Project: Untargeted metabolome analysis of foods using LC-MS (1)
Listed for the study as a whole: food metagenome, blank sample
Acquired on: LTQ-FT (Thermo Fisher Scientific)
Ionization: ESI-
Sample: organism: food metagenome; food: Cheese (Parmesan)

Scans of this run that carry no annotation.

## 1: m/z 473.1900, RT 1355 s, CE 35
437.2744	100

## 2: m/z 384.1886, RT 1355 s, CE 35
171.1060	19
194.9991	3
269.1841	3
270.2576	6
291.3253	3
294.1748	2
350.2285	14
366.1746	2
367.2592	100

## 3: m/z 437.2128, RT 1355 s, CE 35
263.1882	19
395.2480	100
420.2991	54

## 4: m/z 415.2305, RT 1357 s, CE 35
128.0033	8
173.1136	3
197.1767	2
241.1452	100
242.2133	3
284.1672	61
397.2738	39
398.3758	3

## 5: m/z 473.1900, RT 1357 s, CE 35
437.3463	100

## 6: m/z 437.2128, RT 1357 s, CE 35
263.1677	15
395.3377	100
420.2764	53

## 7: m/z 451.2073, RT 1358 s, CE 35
279.1744	5
363.1855	2
406.2462	2
407.3455	4
411.2624	20
415.2769	100
416.2588	6
417.3968	15
436.3573	21

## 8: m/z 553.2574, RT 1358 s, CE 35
495.4004	4
517.4418	100
535.5229	2

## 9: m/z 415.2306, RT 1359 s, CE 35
128.0386	9
173.0295	3
197.2269	3
241.1388	100
242.0775	3
284.1455	67
397.2742	39
398.2596	5

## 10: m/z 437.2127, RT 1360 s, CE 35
263.2008	18
395.2534	100
419.4348	3
420.3020	51

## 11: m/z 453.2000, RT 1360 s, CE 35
279.1371	2
406.4893	3
407.3205	3
411.2228	17
415.2947	100
416.3058	13
417.3977	14
436.3470	16

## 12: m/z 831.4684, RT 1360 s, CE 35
241.2044	4
284.0595	3
415.3813	100
786.5934	19
787.5822	4

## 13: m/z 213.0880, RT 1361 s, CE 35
108.9832	14
126.9501	5
150.9323	7
169.0282	8
195.0391	100

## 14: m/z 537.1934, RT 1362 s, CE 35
184.1003	2
201.8598	2
219.8908	29
226.0611	6
334.0281	3
344.9402	58
387.2343	4
417.9999	3
421.3716	6
436.2511	100
446.3438	4
447.0059	16
490.8858	2
519.1357	4

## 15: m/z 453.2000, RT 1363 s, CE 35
279.0238	2
406.3952	2
411.3119	21
415.3085	100
416.2627	6
417.3972	11
436.3350	16

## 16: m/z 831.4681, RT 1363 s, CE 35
241.0938	5
284.1008	5
397.2209	4
415.3862	100
786.3034	15
787.5726	7

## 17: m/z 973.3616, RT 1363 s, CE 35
437.4247	2
478.4520	2
537.3876	2
579.2795	3
597.3170	29
598.2870	24
599.3029	24
698.2498	51
699.2058	100
700.3586	71
824.4461	3
883.2355	11
884.2970	68
885.3616	53

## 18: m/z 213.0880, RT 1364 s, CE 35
109.0656	14
113.9680	2
126.9779	5
150.9703	7
169.1176	7
195.0335	100

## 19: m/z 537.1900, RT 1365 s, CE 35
183.9802	3
219.9504	34
226.0848	20
243.8242	3
326.9185	5
345.0751	57
387.1956	12
418.2495	2
421.3204	10
436.1568	100
436.7908	2
446.7887	32
501.2507	3
518.4028	2

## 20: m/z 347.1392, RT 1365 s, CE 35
127.0253	7
147.9794	100
154.0132	11
180.9601	14
198.1435	12
219.1548	16
255.1763	8
282.1969	8
285.1480	10
286.2617	27
299.2236	27
303.2180	20
329.1320	41
330.1721	88

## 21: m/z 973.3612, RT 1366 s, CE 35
538.4546	2
581.4118	4
597.2794	26
598.3307	27
599.2646	16
680.7067	2
698.2924	43
699.3284	100
700.3050	85
824.2117	2
825.3422	3
883.5162	10
884.3456	51
885.3098	59

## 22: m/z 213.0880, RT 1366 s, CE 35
108.9921	13
114.0475	4
127.0556	4
150.9281	7
169.0598	7
195.0928	100

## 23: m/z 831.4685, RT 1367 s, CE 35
241.1123	3
284.3179	5
415.3306	100
786.7081	10
787.6791	2

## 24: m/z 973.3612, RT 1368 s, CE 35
537.2784	3
579.3788	2
597.3686	36
680.3002	2
698.2552	100
823.4178	3
883.2717	54

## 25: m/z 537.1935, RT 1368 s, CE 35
183.9218	4
202.0270	3
219.9400	31
226.0567	22
344.9927	66
376.2739	5
387.0830	8
421.4368	19
422.2757	4
436.3051	100
446.8907	31
490.8666	3
499.4443	2
519.4470	5

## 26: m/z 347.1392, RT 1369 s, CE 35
147.9620	100
154.0881	14
171.0655	8
175.1014	11
181.0818	11
198.1258	11
219.2014	29
255.1924	11
285.0461	15
286.2293	28
299.1835	27
303.2646	24
329.1983	41
330.2500	95

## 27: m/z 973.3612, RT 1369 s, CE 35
538.2765	3
597.2430	22
598.2769	32
599.4071	23
698.3784	64
699.2978	100
700.2569	75
824.7056	4
883.1746	4
884.2672	65
885.3210	52

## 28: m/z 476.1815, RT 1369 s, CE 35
216.0936	5
329.0903	2
347.1730	100
437.3395	5
438.3840	11
458.2034	8

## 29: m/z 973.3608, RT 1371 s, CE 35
537.3813	3
597.2938	35
680.2986	2
698.2558	100
823.3497	3
883.2321	51

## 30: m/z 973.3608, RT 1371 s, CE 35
597.3015	33
598.4016	7
698.2993	100
699.2604	25
823.3997	3
883.2861	57
884.3235	17

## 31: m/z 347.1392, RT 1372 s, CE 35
126.9825	8
148.0540	100
154.1001	10
171.1233	10
175.0438	11
181.0303	10
198.1682	10
219.1009	29
285.1865	12
286.2453	22
299.2208	24
303.2702	17
329.1788	32
330.1687	96

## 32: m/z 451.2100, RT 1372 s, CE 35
415.2903	100

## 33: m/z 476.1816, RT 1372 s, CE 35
216.0424	5
329.1791	3
346.1960	2
347.1977	100
437.3108	5
438.3401	7
458.3203	11
459.3579	3

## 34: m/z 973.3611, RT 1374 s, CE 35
537.2733	3
579.3179	2
597.3597	40
697.7474	6
698.3538	100
823.4404	4
883.2827	56

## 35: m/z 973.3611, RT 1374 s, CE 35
537.2541	2
579.3436	2
597.2756	30
598.3737	14
698.2877	100
699.2796	47
823.4536	3
883.2346	51
884.2730	31

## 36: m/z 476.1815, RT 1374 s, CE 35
216.1394	4
329.2131	2
347.1744	100
437.2432	3
438.2173	4
458.3099	9

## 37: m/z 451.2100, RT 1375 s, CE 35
415.2807	100

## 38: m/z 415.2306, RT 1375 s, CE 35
128.0034	9
173.1523	4
197.1151	2
241.1585	100
242.0877	27
284.1795	65
285.1828	16
397.2710	46
398.3820	19

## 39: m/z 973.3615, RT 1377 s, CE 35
537.3077	3
597.2694	33
598.3546	16
698.2979	100
699.2623	51
823.5107	3
824.4031	3
883.2882	53
884.3447	32

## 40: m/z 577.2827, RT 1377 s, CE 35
241.1133	10
284.2057	7
397.3427	4
415.3105	85
457.4222	13
487.4232	100
499.3867	12
511.4625	2
517.3643	22
523.3788	5
529.3416	2
541.3339	12
559.3109	21

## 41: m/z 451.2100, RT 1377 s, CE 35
415.2771	100

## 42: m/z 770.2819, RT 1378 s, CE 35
274.0783	4
334.1656	3
394.2347	41
495.2009	100
620.2939	5
680.2332	49

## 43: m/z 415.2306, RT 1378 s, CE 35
128.0491	8
129.0641	2
173.0941	2
197.1018	5
198.1638	2
241.1081	100
242.1122	60
284.1154	57
285.2669	38
378.2957	3
380.1166	6
397.3412	37
398.4069	34
399.2404	5

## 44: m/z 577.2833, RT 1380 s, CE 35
241.1839	9
284.2141	2
397.2461	4
415.3685	83
457.3669	13
469.4584	2
487.2986	100
499.4275	15
511.3004	4
517.2816	20
523.2505	2
529.3818	4
541.3907	9
559.4448	26

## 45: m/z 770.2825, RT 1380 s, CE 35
274.0989	5
334.1918	5
394.2186	41
495.1337	100
620.4664	5
680.1796	56

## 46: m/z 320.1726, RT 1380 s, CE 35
147.0510	2
164.0053	23
274.0762	2
278.2673	29
303.2935	100

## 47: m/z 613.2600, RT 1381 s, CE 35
448.2337	2
483.6561	5
497.2830	6
577.3885	100

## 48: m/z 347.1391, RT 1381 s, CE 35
147.9400	100
148.9508	19
175.0107	10
181.0358	12
219.0742	27
220.2153	10
286.1195	28
299.2040	14
300.2191	12
303.2535	14
304.3143	11
329.3679	24
330.1851	88
331.1655	62

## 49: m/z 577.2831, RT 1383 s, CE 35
241.2095	11
284.1734	4
397.3864	4
415.3456	71
457.3089	12
469.2859	3
487.3651	100
499.3430	13
511.3879	5
517.3917	20
523.3791	4
529.3450	3
541.4249	12
559.3561	26

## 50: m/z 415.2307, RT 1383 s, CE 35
127.9285	8
173.1107	4
241.1654	100
242.1231	2
284.1274	63
300.1943	4
328.3261	3
347.2469	4
369.2271	5
380.1541	4
385.2423	6
397.3044	49
398.3623	12

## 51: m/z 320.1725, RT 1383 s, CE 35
147.0002	3
164.0921	20
234.2401	2
278.2435	21
303.2001	100

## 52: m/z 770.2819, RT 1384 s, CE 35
334.2084	4
376.2283	4
394.2484	46
495.1380	100
620.3922	3
680.2385	62

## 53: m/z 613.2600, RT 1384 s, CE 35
498.3054	3
522.9122	4
567.2383	5
577.3351	100

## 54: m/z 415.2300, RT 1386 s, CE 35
128.0518	7
241.1074	100
242.1753	3
284.1739	53
300.1701	14
328.1377	6
347.2524	7
367.2571	3
368.3109	3
369.2653	6
380.1562	18
385.2992	21
397.2456	76
398.2747	34

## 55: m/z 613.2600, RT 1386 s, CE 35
346.8948	2
352.2697	3
479.3347	3
480.4998	3
545.2624	4
577.3035	100
581.5948	3
590.2983	2

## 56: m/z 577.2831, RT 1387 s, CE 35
241.1938	14
415.2961	97
416.3687	22
457.3076	14
487.3361	100
488.4839	32
499.3242	10
511.4100	6
517.3284	24
518.4106	6
541.2668	14
542.4381	6
559.4058	26
560.4400	7

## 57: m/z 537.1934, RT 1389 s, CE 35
166.1548	4
184.0543	2
202.0309	4
219.8895	45
226.0779	27
243.8957	6
344.9860	100
387.0333	8
418.0850	8
436.2232	75
446.7634	56
491.1126	3
499.1982	4
500.4841	2

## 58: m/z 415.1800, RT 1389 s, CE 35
201.0785	10
241.0685	68
284.2357	43
300.2527	26
328.2527	15
336.3222	9
350.2419	8
353.3326	7
367.2206	8
368.2570	6
380.2868	38
385.3124	34
397.2536	100
398.2823	57

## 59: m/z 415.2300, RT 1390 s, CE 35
201.1834	13
241.1546	70
284.2063	48
300.2659	24
309.2551	6
328.2514	19
336.3816	11
350.2183	10
353.3879	8
367.2798	13
380.2638	52
385.3922	34
397.2417	100
398.2444	84

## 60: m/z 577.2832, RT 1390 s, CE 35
241.1740	10
415.2966	90
416.2994	20
457.3842	10
487.3329	100
488.3735	30
499.3585	10
500.4584	5
511.5521	4
517.3051	22
518.4923	6
541.3650	14
559.3137	30
560.3822	9

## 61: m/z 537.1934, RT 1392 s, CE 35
184.0845	3
220.0522	54
225.9439	39
262.9355	3
285.1167	3
326.7526	3
344.9729	100
345.8685	3
387.2831	4
418.1396	5
436.2652	54
446.7857	66
458.9780	3
501.6090	3

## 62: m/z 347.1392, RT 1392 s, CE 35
127.0061	7
147.9448	100
153.9992	11
171.1958	5
175.0936	14
181.0468	7
198.1924	10
219.0838	25
285.2487	11
286.2070	26
299.2493	25
303.2456	23
329.1984	38
330.2661	78

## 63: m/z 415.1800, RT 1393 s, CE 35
195.0378	6
201.0831	8
241.1687	35
284.2253	17
300.2523	28
328.2566	16
336.2842	11
350.2339	11
353.3874	6
367.2169	9
380.2128	43
385.2317	49
397.1994	100
398.3107	84

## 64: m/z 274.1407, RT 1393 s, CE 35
140.0653	6
169.0789	2
181.1096	12
199.0916	89
200.2036	19
212.2260	3
230.1800	4
244.1511	100
256.1457	28

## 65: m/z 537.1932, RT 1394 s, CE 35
183.9633	7
202.0893	4
219.9094	51
226.1574	15
326.6646	7
344.9009	100
386.3954	2
387.1672	7
418.1531	3
436.2411	72
445.6812	4
446.7953	47
447.4773	4
500.4584	4

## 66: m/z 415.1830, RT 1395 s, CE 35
201.0583	10
241.1463	23
284.2286	14
300.1797	29
328.3036	14
336.2996	8
350.2032	7
353.3609	7
367.2784	8
368.2870	6
380.2606	44
385.3257	40
397.2608	100
398.2006	71

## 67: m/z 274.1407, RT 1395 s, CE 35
140.0113	4
169.1443	3
181.1133	13
199.0506	80
200.1628	24
230.1093	3
244.1390	100
256.1475	24

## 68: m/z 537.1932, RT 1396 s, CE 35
220.0326	100
221.1883	29
227.2438	24
244.0510	12
339.0941	12
345.1243	62
346.1783	67
387.9943	35
423.3324	10
436.3218	14
437.2170	93
448.1101	62
502.4346	13
519.6796	14

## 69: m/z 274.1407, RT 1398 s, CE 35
140.0869	5
169.0974	3
181.1091	12
199.1649	78
200.1739	22
230.0265	2
244.1199	100
256.2059	24

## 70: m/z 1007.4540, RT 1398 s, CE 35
584.5123	3
601.4240	100

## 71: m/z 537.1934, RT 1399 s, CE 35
219.9496	88
221.1475	58
226.0312	27
277.1553	21
339.2466	21
345.2795	85
346.1035	100
386.8727	22
436.2192	45
437.3414	78
446.9070	74
447.7457	65
492.1293	25
502.3012	18

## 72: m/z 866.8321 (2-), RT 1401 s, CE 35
290.1599	9
677.4779	4
699.4459	18
712.4225	5
721.3848	100
734.6716	5
774.0235	4
822.8545	6
835.8266	10
844.8931	9
1108.4158	4
1152.5576	26
1443.4667	32
1444.5306	3

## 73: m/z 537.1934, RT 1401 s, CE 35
202.1136	13
219.7786	40
221.0525	30
227.0907	11
327.1018	13
344.9639	80
346.1093	100
388.2113	28
436.3512	62
437.2422	70
446.3619	23
447.1210	44
448.0630	48
500.3642	14

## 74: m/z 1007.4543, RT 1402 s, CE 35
583.8046	2
601.3821	100

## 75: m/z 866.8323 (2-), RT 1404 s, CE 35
290.1864	9
677.3797	7
699.4630	22
712.2802	8
721.4328	100
734.4921	6
773.8488	5
822.9687	5
835.9021	8
844.9880	11
1151.9764	8
1152.6276	18
1443.5116	37
1444.5061	12

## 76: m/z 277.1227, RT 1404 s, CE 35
128.0208	26
129.0314	4
145.0786	100
149.0142	3
154.9440	4
157.0545	11
171.0081	4
173.1814	3
185.0648	53
187.0266	5
229.1864	10
233.1703	41
235.1697	4
259.0424	37

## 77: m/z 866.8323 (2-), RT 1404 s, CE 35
290.2552	9
554.4752	4
576.1487	6
630.6226	4
699.5585	35
721.5732	100
734.2593	3
773.9700	12
845.1394	18
858.5621	4
1152.4629	9
1153.5173	8
1443.4763	23
1444.5001	11

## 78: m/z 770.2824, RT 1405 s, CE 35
334.1450	3
394.2332	54
495.2397	100
526.5430	2
620.4135	8
629.0619	3
680.1782	55
734.1646	7
752.4771	2

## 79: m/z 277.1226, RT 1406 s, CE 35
127.9677	20
144.9951	100
147.9938	3
157.1386	6
173.0321	3
185.1159	51
187.1236	5
215.1228	5
217.1661	3
229.2379	12
233.1281	41
235.1957	2
241.1842	4
259.0381	29

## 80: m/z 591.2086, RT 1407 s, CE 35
243.0939	2
330.3486	3
346.3365	3
347.3903	10
459.2038	4
475.1642	10
476.2942	76
529.2053	3
544.5333	3
555.2962	4
556.1012	3
573.2429	67
574.3214	100
581.5187	3

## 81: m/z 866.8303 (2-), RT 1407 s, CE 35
699.4168	22
712.4993	11
721.3786	100
734.5983	9
822.7138	7
830.5082	4
836.0004	6
844.9020	28
1152.5593	39
1257.4824	6
1442.8148	4
1443.5551	34
1444.5381	7
1495.5322	7

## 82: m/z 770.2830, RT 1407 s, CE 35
394.2621	47
477.4357	2
495.1836	100
640.6890	4
680.3176	29
753.5943	3

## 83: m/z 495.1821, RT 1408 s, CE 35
202.0167	12
219.9471	35
279.1569	10
287.3119	9
329.3021	14
344.8782	70
394.2542	100
405.0363	69
437.2311	22
449.9714	17
451.1954	13
453.4565	27
465.3549	23
477.1180	19

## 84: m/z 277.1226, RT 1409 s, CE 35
128.0298	19
129.0215	3
145.0116	100
157.0248	12
167.1042	2
171.1672	2
185.0500	57
186.9800	4
215.2484	3
229.1506	11
233.1920	42
235.2331	6
241.0352	3
259.1502	26

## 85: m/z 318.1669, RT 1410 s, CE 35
199.0522	3
217.1410	8
244.1898	3
274.1352	100

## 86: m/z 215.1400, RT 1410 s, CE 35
116.0617	39
171.1656	100
197.1527	2

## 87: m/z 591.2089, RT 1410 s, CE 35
346.2458	3
347.3500	5
368.3572	4
458.3642	3
459.2648	6
475.3514	12
476.3026	49
485.5829	3
529.5143	3
545.1234	3
555.3117	6
556.1422	6
573.2875	65
574.3643	100

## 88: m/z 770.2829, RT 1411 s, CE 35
274.1678	3
334.1725	3
394.2867	56
495.2077	100
620.2539	5
680.2311	49

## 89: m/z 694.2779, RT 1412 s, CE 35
288.1909	100

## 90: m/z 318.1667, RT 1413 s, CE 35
217.1420	7
274.1851	100

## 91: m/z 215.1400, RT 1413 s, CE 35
116.0124	39
171.0875	100
